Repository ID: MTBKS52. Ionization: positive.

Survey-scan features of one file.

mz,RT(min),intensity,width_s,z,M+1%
604.583,15.04,2.7e1,13,-,-
498.514,15.04,2.0e1,4,-,-
224.985,15.04,1.4e1,5,-,-
656.621,15.04,1.3e1,3,-,-
516.460,15.04,1.1e1,6,-,-
552.549,15.05,4.1e1,2,-,-
566.565,15.05,3.6e1,4,-,-
538.542,15.05,3.6e1,5,1,37
594.598,15.05,3.0e1,9,-,-
506.483,15.05,2.5e1,4,-,-
602.583,15.05,2.2e1,10,-,-
533.486,15.05,1.6e1,4,-,-
612.545,15.05,1.2e1,5,-,-
641.125,15.05,1.1e1,3,-,-
689.680,15.05,9.1e0,6,-,-
284.915,15.06,4.7e1,5,-,-
508.488,15.06,3.0e1,4,-,-
558.517,15.06,1.9e1,4,-,-
585.505,15.06,1.0e1,5,-,-
636.645,15.07,2.8e1,5,-,-
537.529,15.07,2.6e1,3,-,-
112.419,15.07,1.1e1,4,-,-
147.955,15.07,1.0e1,4,-,-
510.511,15.08,3.3e1,3,-,-
540.550,15.08,3.0e1,3,-,-
114.018,15.08,2.7e1,9,-,-
674.665,15.08,2.4e1,7,-,-
137.970,15.08,1.3e1,3,-,-
178.997,15.08,1.2e1,6,-,-
495.482,15.08,1.1e1,5,-,-
223.990,15.09,4.5e1,5,-,-
620.615,15.09,3.1e1,5,-,-
561.528,15.09,2.2e1,5,-,-
595.617,15.09,2.1e1,7,-,-
572.522,15.09,2.1e1,4,-,-
636.629,15.09,3.1e1,4,-,-
110.022,15.09,3.0e1,6,-,-
498.509,15.09,2.8e1,5,-,-
480.458,15.09,2.3e1,7,-,-
523.515,15.09,1.6e1,5,-,-
470.473,15.09,1.6e1,6,-,-
506.282,15.09,1.3e1,4,-,-
136.024,15.09,1.2e1,6,-,-
608.610,15.10,3.5e1,3,-,-
576.554,15.10,3.2e1,6,-,-
546.507,15.10,2.5e1,7,-,-
286.913,15.10,2.4e1,12,-,-
551.527,15.10,2.0e1,6,-,-
485.297,15.10,1.4e1,6,-,-
124.964,15.10,1.3e1,4,-,-
125.974,15.10,1.1e1,3,-,-
592.590,15.11,4.7e1,4,-,-
564.556,15.11,3.7e1,4,-,-
642.602,15.11,2.6e1,4,-,-
637.643,15.11,2.3e1,5,-,-
535.509,15.11,2.1e1,6,-,-
927.251,15.11,1.4e1,7,-,-
584.502,15.11,1.3e1,4,-,-
465.265,15.12,4.6e1,5,-,-
536.520,15.12,4.1e1,9,-,-
534.504,15.12,3.6e1,16,-,-
630.600,15.12,2.5e1,4,-,-
644.625,15.12,2.1e1,6,-,-
567.566,15.12,1.8e1,4,-,-
182.193,15.12,1.7e1,9,-,-
413.296,15.12,1.6e1,4,-,-
672.633,15.12,1.5e1,4,-,-
111.280,15.12,1.4e1,8,-,-
454.452,15.12,1.1e1,4,-,-
284.918,15.13,5.1e1,11,-,-
507.279,15.13,4.9e1,7,-,-
578.571,15.13,3.4e1,9,-,-
156.993,15.13,2.1e1,9,-,-
645.617,15.13,1.7e1,4,-,-
601.559,15.13,1.5e1,9,-,-
285.907,15.13,1.1e1,3,-,-
207.015,15.13,1.0e1,8,-,-
574.540,15.14,3.3e1,6,-,-
241.888,15.14,2.4e1,12,-,-
506.470,15.14,2.4e1,6,-,-
652.686,15.14,1.6e1,5,-,-
483.496,15.14,1.5e1,6,-,-
512.525,15.15,3.5e1,7,-,-
453.786,15.15,3.4e1,12,-,-
520.494,15.15,3.1e1,5,-,-
579.567,15.15,1.8e1,4,-,-
137.968,15.15,1.4e1,3,-,-
154.971,15.15,1.3e1,6,-,-
626.566,15.15,1.0e1,6,-,-
604.592,15.15,3.0e1,6,-,-
595.610,15.15,2.3e1,6,-,-
630.612,15.15,2.3e1,6,-,-
547.524,15.15,1.6e1,5,-,-
698.669,15.15,1.1e1,4,-,-
532.490,15.16,2.9e1,15,-,-
506.479,15.16,2.8e1,5,-,-
101.967,15.16,2.4e1,20,-,-
619.610,15.16,2.0e1,8,-,-
401.284,15.16,1.4e1,4,-,-
494.473,15.17,4.1e1,7,-,-
582.591,15.17,3.8e1,15,-,-
534.514,15.17,3.4e1,9,-,-
636.658,15.17,2.9e1,5,-,-
556.601,15.17,1.2e1,7,-,-
284.914,15.18,5.5e1,9,-,-
165.994,15.18,4.6e1,5,-,-
526.537,15.18,3.6e1,7,-,-
624.647,15.18,3.3e1,9,1,53
690.686,15.18,2.8e1,5,-,-
518.474,15.18,2.5e1,3,-,-
103.959,15.18,2.1e1,15,-,-
541.552,15.18,2.0e1,4,-,-
506.271,15.18,1.3e1,4,-,-
291.889,15.18,1.2e1,5,-,-
618.606,15.19,3.8e1,5,-,-
568.581,15.19,3.0e1,4,-,-
256.917,15.19,2.9e1,6,-,-
572.513,15.19,2.5e1,8,-,-
539.543,15.19,2.3e1,5,-,-
603.580,15.19,2.1e1,6,-,-
589.543,15.19,1.8e1,3,-,-
574.549,15.20,3.4e1,4,-,-
658.622,15.20,2.7e1,9,-,-
548.528,15.20,4.2e1,6,-,-
540.552,15.20,3.4e1,8,-,-
592.579,15.20,3.3e1,5,-,-
496.484,15.20,2.8e1,4,-,-
579.593,15.20,2.4e1,4,-,-
591.582,15.20,2.0e1,5,-,-
649.638,15.20,1.7e1,7,-,-
615.579,15.20,1.6e1,4,-,-
631.602,15.20,1.4e1,3,-,-
246.882,15.20,1.3e1,6,-,-
186.983,15.21,6.1e1,15,-,-
144.985,15.21,6.0e1,21,-,-
245.885,15.21,5.5e1,21,-,-
520.503,15.21,4.4e1,8,-,-
576.559,15.21,3.8e1,6,-,-
635.626,15.21,2.0e1,5,-,-
223.995,15.22,4.5e1,8,-,-
510.503,15.22,4.3e1,5,-,-
484.495,15.22,2.8e1,7,-,-
449.276,15.22,1.5e1,4,-,-
470.471,15.22,1.5e1,4,-,-
137.970,15.22,1.3e1,3,-,-
183.970,15.22,1.1e1,4,-,-
101.510,15.23,5.3e1,16,-,-
144.988,15.23,5.0e1,5,-,-
114.020,15.23,2.8e1,6,-,-
247.890,15.23,1.4e1,6,-,-
513.534,15.23,1.3e1,6,-,-
507.273,15.24,5.5e1,4,-,-
552.558,15.24,4.9e1,4,-,-
634.634,15.24,3.5e1,5,-,-
532.501,15.24,3.3e1,6,-,-
560.527,15.24,2.8e1,7,-,-
114.017,15.24,2.7e1,16,-,-
563.543,15.24,2.3e1,10,-,-
608.620,15.25,4.5e1,8,-,-
338.350,15.25,3.7e1,6,-,-
630.613,15.25,3.5e1,4,-,-
110.019,15.25,3.0e1,24,-,-
505.251,15.25,2.7e1,8,-,-
596.615,15.25,2.6e1,8,-,-
626.571,15.25,1.8e1,7,-,-
380.341,15.25,1.4e1,3,-,-
185.991,15.25,1.3e1,5,-,-
576.549,15.25,4.2e1,8,-,-
580.584,15.25,3.8e1,27,-,-
588.559,15.25,2.7e1,6,-,-
572.524,15.25,2.4e1,4,-,-
702.676,15.25,1.5e1,4,-,-
594.610,15.26,4.5e1,15,-,-
506.487,15.26,2.9e1,5,-,-
110.018,15.26,2.5e1,5,-,-
555.564,15.26,2.2e1,4,-,-
167.992,15.26,1.7e1,8,-,-
640.683,15.26,1.3e1,6,-,-
632.616,15.27,4.1e1,13,1,55
541.210,15.27,3.5e1,8,-,-
111.279,15.27,1.5e1,7,-,-
142.993,15.28,4.5e1,20,-,-
534.503,15.28,4.1e1,9,-,-
606.606,15.28,3.9e1,3,-,-
302.898,15.28,1.8e1,4,-,-
527.543,15.28,1.6e1,3,-,-
675.672,15.28,1.5e1,4,-,-
454.443,15.28,1.3e1,7,-,-
413.262,15.28,1.3e1,4,-,-
495.489,15.28,1.2e1,4,-,-
187.987,15.28,1.0e1,4,-,-
622.631,15.29,3.9e1,4,-,-
689.676,15.29,1.8e1,4,-,-
137.973,15.29,1.8e1,4,-,-
223.990,15.30,4.6e1,5,-,-
645.621,15.30,1.9e1,5,-,-
656.633,15.30,1.8e1,7,-,-
576.558,15.31,4.7e1,6,-,-
540.561,15.31,4.2e1,3,-,-
496.493,15.31,3.2e1,9,-,-
124.970,15.31,1.6e1,5,-,-
102.129,15.31,1.6e1,13,-,-
494.835,15.31,1.5e1,3,-,-
146.983,15.31,4.8e1,10,-,-
586.545,15.31,2.1e1,6,-,-
483.473,15.31,1.5e1,3,-,-
552.552,15.32,5.1e1,7,-,-
256.915,15.32,3.2e1,4,-,-
662.657,15.32,3.1e1,8,-,-
371.109,15.32,2.9e1,3,-,-
633.630,15.32,2.7e1,7,-,-
690.683,15.32,2.5e1,4,-,-
518.479,15.32,2.0e1,7,-,-
224.990,15.32,9.1e0,3,-,-
566.572,15.33,6.0e1,12,-,-
602.576,15.33,3.4e1,8,-,-
927.270,15.33,1.5e1,5,-,-
207.021,15.33,1.3e1,5,-,-
338.349,15.34,2.8e1,5,-,-
553.565,15.34,2.5e1,5,-,-
313.914,15.34,2.3e1,12,-,-
617.583,15.34,2.0e1,4,-,-
101.509,15.35,4.7e1,24,-,-
630.619,15.35,3.4e1,5,-,-
579.567,15.35,2.9e1,9,-,-
558.516,15.35,2.7e1,5,-,-
110.021,15.35,2.3e1,19,-,-
635.643,15.35,2.2e1,5,-,-
497.489,15.35,1.8e1,4,-,-
542.573,15.35,1.7e1,3,-,-
639.164,15.35,1.2e1,8,-,-
508.496,15.36,4.1e1,6,-,-
664.679,15.36,3.2e1,9,-,-
623.623,15.36,2.6e1,6,-,-
505.263,15.36,1.8e1,4,-,-
704.700,15.36,1.8e1,6,-,-
470.480,15.36,1.4e1,8,-,-
443.327,15.36,1.2e1,7,-,-
510.516,15.36,4.8e1,9,-,-
590.567,15.36,4.8e1,5,-,-
592.592,15.36,4.7e1,6,-,-
223.988,15.36,4.4e1,3,-,-
560.519,15.36,3.6e1,9,-,-
619.618,15.36,2.0e1,4,-,-
684.644,15.36,1.6e1,2,-,-
507.281,15.37,6.2e1,7,-,-
578.573,15.37,5.6e1,12,-,-
610.631,15.37,4.4e1,17,-,-
596.614,15.37,4.2e1,4,-,-
522.506,15.37,4.1e1,3,-,-
650.671,15.37,4.0e1,5,-,-
648.645,15.37,3.8e1,10,-,-
496.484,15.37,3.5e1,7,-,-
692.690,15.37,2.5e1,5,-,-
244.892,15.37,2.2e1,7,-,-
519.480,15.37,1.3e1,5,-,-
718.732,15.37,1.3e1,4,-,-
401.294,15.37,1.1e1,6,-,-
165.993,15.38,4.6e1,23,-,-
100.961,15.38,3.1e1,13,-,-
551.537,15.38,3.0e1,5,-,-
553.556,15.38,2.7e1,5,-,-
539.552,15.38,2.6e1,3,-,-
538.540,15.39,5.9e1,18,-,-
565.557,15.39,4.1e1,10,-,-
624.649,15.39,4.0e1,6,-,-
591.564,15.39,3.0e1,4,-,-
663.654,15.39,2.1e1,6,-,-
156.994,15.39,1.7e1,3,-,-
554.567,15.40,5.0e1,8,-,-
145.960,15.40,4.4e1,6,-,-
603.575,15.40,2.8e1,4,-,-
575.548,15.40,2.7e1,9,-,-
609.615,15.40,2.6e1,9,-,-
666.676,15.40,2.4e1,10,-,-
927.253,15.40,1.3e1,3,-,-
524.519,15.41,5.7e1,5,-,-
186.984,15.41,4.8e1,25,-,-
582.597,15.41,4.6e1,8,-,-
101.012,15.41,4.3e1,37,-,-
676.670,15.41,2.8e1,6,-,-
619.602,15.41,2.5e1,3,-,-
482.464,15.41,2.4e1,7,-,-
480.458,15.41,2.3e1,5,-,-
101.964,15.41,1.5e1,3,-,-
564.555,15.42,6.0e1,10,-,-
581.581,15.42,3.0e1,15,-,-
167.989,15.42,1.7e1,5,-,-
592.586,15.42,5.4e1,18,-,-
606.593,15.42,5.1e1,10,-,-
549.521,15.42,2.9e1,7,-,-
573.526,15.42,2.3e1,4,-,-
490.443,15.42,1.7e1,11,-,-
552.551,15.43,6.3e1,5,-,-
636.648,15.43,4.4e1,7,-,-
634.624,15.43,4.0e1,5,-,-
674.666,15.43,3.0e1,10,-,-
113.967,15.43,1.5e1,5,-,-
523.502,15.44,2.7e1,8,-,-
114.014,15.44,2.3e1,6,-,-
182.965,15.45,6.0e1,21,-,-
594.598,15.45,5.4e1,9,1,54
577.563,15.45,3.3e1,7,-,-
551.546,15.45,3.1e1,7,-,-
539.534,15.45,2.8e1,3,-,-
718.716,15.45,1.9e1,4,-,-
223.993,15.46,5.1e1,18,-,-
284.916,15.46,3.9e1,15,-,-
623.634,15.46,2.8e1,3,-,-
670.626,15.46,2.1e1,6,-,-
494.819,15.46,1.7e1,3,-,-
716.702,15.46,1.7e1,5,-,-
542.468,15.46,1.3e1,7,-,-
590.567,15.47,5.7e1,7,-,-
522.512,15.47,4.7e1,5,-,-
563.544,15.47,3.6e1,12,-,-
621.625,15.47,3.3e1,7,-,-
498.512,15.47,3.3e1,18,-,-
660.645,15.47,3.1e1,15,-,-
605.590,15.47,3.1e1,9,-,-
633.607,15.47,2.0e1,4,-,-
521.494,15.47,1.9e1,6,-,-
544.486,15.47,1.7e1,2,-,-
676.681,15.47,4.0e1,10,-,-
146.985,15.47,3.2e1,8,-,-
583.609,15.47,2.3e1,10,-,-
182.191,15.47,2.2e1,6,-,-
508.292,15.47,1.9e1,3,-,-
657.612,15.47,1.9e1,5,-,-
694.720,15.47,1.6e1,7,-,-
314.285,15.47,1.5e1,7,-,-
681.690,15.47,1.5e1,5,-,-
536.522,15.48,5.8e1,7,-,-
142.991,15.48,3.3e1,4,-,-
614.572,15.49,4.1e1,7,-,-
482.476,15.49,3.0e1,16,-,-
494.483,15.49,3.0e1,5,-,-
597.614,15.49,2.8e1,3,-,-
653.664,15.49,2.3e1,4,-,-
588.556,15.50,4.9e1,13,-,-
520.495,15.50,4.3e1,7,-,-
145.958,15.50,4.2e1,17,-,-
644.610,15.50,3.2e1,6,-,-
678.701,15.50,2.6e1,5,-,-
484.495,15.50,2.6e1,7,-,-
631.610,15.50,2.5e1,4,-,-
690.685,15.50,2.4e1,4,-,-
385.292,15.50,1.5e1,4,-,-
102.506,15.50,1.3e1,7,-,-
534.513,15.51,4.4e1,10,-,-
652.688,15.51,2.8e1,5,-,-
137.971,15.51,1.3e1,10,-,-
505.473,15.51,1.2e1,5,-,-
562.547,15.52,5.9e1,9,-,-
692.712,15.52,3.5e1,7,-,-
628.597,15.52,3.1e1,9,-,-
682.632,15.52,1.6e1,4,-,-
470.480,15.52,1.6e1,4,-,-
507.274,15.53,5.9e1,8,-,-
574.541,15.53,5.2e1,15,-,-
674.674,15.53,4.2e1,3,-,-
138.982,15.53,2.9e1,5,-,-
559.495,15.53,2.4e1,10,-,-
497.493,15.53,1.4e1,6,-,-
125.976,15.53,1.2e1,4,-,-
469.417,15.53,1.1e1,4,-,-
578.565,15.54,6.1e1,3,-,-
608.612,15.54,5.3e1,7,-,-
115.966,15.54,4.6e1,4,-,-
560.520,15.54,4.3e1,4,-,-
508.494,15.54,3.8e1,7,-,-
551.537,15.54,3.7e1,8,-,-
579.565,15.54,3.7e1,8,-,-
567.579,15.54,3.5e1,14,-,-
537.518,15.54,3.2e1,11,-,-
541.568,15.54,2.6e1,5,-,-
555.577,15.54,2.5e1,10,-,-
666.709,15.54,2.2e1,4,-,-
485.302,15.54,2.2e1,8,-,-
629.589,15.54,2.0e1,4,-,-
527.549,15.54,1.6e1,4,-,-
103.959,15.54,1.6e1,3,-,-
684.650,15.54,1.6e1,3,-,-
487.371,15.54,1.6e1,8,-,-
493.460,15.54,1.5e1,5,-,-
553.560,15.55,3.5e1,5,-,-
577.553,15.55,3.4e1,3,-,-
575.534,15.55,2.8e1,16,-,-
532.487,15.55,2.6e1,3,-,-
541.554,15.55,2.5e1,5,-,-
617.588,15.55,2.0e1,4,-,-
452.417,15.55,1.6e1,6,-,-
582.605,15.56,3.7e1,4,-,-
142.995,15.56,3.3e1,13,-,-
569.592,15.56,2.2e1,5,-,-
445.325,15.56,1.4e1,4,-,-
719.722,15.56,1.2e1,5,-,-
646.636,15.57,4.4e1,12,-,-
588.546,15.57,4.0e1,4,-,-
532.502,15.57,3.1e1,6,1,55
